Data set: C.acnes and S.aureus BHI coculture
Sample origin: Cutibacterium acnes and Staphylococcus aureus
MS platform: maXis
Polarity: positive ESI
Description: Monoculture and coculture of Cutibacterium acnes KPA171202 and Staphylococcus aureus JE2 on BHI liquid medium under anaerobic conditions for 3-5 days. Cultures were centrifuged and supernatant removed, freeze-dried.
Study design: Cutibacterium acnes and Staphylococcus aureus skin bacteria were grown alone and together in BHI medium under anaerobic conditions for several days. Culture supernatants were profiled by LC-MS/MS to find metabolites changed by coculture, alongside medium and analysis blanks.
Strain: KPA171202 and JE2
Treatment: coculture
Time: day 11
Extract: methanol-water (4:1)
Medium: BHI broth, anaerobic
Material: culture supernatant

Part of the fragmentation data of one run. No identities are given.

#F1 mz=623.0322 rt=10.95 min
strong (>30%): 477.9925 540.0067 558.0203 623.0324
medium (5-30%): 393.9712 413.9780 415.9737 455.9865 475.9948 541.0065

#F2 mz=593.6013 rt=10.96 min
strong (>30%): 310.3102
medium (5-30%): 309.3228 311.3144 327.3339
weak (<5%): 157.0441 275.1059 284.1214 328.3395 338.3434 591.2980

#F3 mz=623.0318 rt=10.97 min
strong (>30%): 477.9874 540.0063 558.0173 623.0315
medium (5-30%): 393.9712 413.9773 415.9720 455.9870 475.9932 541.0068

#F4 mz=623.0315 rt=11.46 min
strong (>30%): 477.9855 540.0052 558.0154 623.0320
medium (5-30%): 331.9542 393.9732 415.9739 455.9875 475.9963 541.0087

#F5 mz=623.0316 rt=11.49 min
strong (>30%): 477.9897 540.0057 558.0161 623.0293
medium (5-30%): 331.9576 393.9738 415.9710 455.9850 475.9957 541.0109

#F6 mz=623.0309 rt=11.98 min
strong (>30%): 540.0034 623.0320
medium (5-30%): 391.9769 393.9679 415.9756 455.9867 475.9970 477.9939 541.0094 558.0128

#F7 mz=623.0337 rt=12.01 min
strong (>30%): 540.0029 623.0289
medium (5-30%): 331.9489 393.9666 413.9734 455.9878 475.9925 477.9865 558.0161 559.0156

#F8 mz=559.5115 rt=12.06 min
strong (>30%): 559.5172
medium (5-30%): 134.0370 167.0599 229.0389 490.3804

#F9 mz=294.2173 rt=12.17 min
strong (>30%): 125.0697 247.1430 249.1616 294.2189
medium (5-30%): 122.0613 137.0718 162.0909 191.1181 221.1586 250.1634

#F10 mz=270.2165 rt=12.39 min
strong (>30%): 140.1088 224.1274 225.1607 226.1444
medium (5-30%): 98.0611 141.0935 167.1188 168.1045 169.0850 207.1471

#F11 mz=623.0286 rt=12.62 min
strong (>30%): 477.9848 540.0124 623.0361
medium (5-30%): 290.9241 331.9433 352.9486 393.9780 455.9864 541.0130 558.0136

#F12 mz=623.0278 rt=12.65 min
strong (>30%): 270.0022 351.9648 415.9712 455.9787 475.9889 477.9862 540.0051 558.0176 623.0298
medium (5-30%): 290.9256
